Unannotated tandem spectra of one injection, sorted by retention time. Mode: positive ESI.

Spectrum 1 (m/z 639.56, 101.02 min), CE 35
282.34 79
371.31 29
389.28 66
390.41 33
406.88 38
594.69 52
611.49 25
612.60 29
621.46 100
622.52 88

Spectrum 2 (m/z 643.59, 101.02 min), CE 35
327.22 18
335.36 92
336.40 88
523.08 27
582.35 20
588.49 28
595.23 20
626.37 100
627.37 98
643.97 33

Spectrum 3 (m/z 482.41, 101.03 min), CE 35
176.99 2
283.11 65
451.17 1
465.16 100

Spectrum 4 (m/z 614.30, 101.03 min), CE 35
221.10 8
265.06 10
282.22 7
307.37 23
309.24 8
327.16 8
415.32 100
595.50 15
596.64 28
597.39 84

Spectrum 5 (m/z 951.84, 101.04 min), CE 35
431.10 24
432.15 41
448.68 16
519.63 13
697.35 15
702.50 23
703.53 15
831.54 11
936.74 100
937.74 97

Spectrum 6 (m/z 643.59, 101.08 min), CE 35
309.42 13
335.32 72
336.49 100
337.40 63
459.26 20
522.97 48
570.51 17
598.65 17
626.62 98
627.46 70

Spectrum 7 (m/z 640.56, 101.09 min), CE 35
282.34 83
371.29 40
389.24 71
390.33 30
406.91 42
594.62 80
611.58 40
612.54 23
621.56 100
622.58 98

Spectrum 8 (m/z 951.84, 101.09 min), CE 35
431.03 47
432.21 10
447.25 10
449.42 15
697.83 12
701.46 27
755.23 11
769.52 17
935.89 86
936.93 100

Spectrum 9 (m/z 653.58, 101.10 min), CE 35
265.20 13
323.26 14
371.28 17
383.36 52
389.10 26
401.32 21
439.50 18
599.56 13
634.73 31
635.58 100

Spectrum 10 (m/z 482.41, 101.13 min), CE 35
176.97 4
283.16 98
437.10 1
451.18 1
464.51 16
465.17 100

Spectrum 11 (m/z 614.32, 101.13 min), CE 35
177.03 3
307.36 7
309.16 4
315.04 5
327.24 7
397.12 3
415.29 100
595.57 22
596.74 30
597.38 34

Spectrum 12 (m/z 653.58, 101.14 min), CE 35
200.93 12
265.27 14
355.34 10
383.35 41
389.48 9
401.30 22
407.01 9
439.33 13
634.89 49
635.59 100

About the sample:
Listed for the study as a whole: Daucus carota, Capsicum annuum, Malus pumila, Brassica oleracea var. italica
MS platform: LTQ-FT (Thermo Fisher Scientific)
Run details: organism: Citrus sinensis; isolate: KDRI2022_SE62_KP011; tissue: peeled fruit
Title: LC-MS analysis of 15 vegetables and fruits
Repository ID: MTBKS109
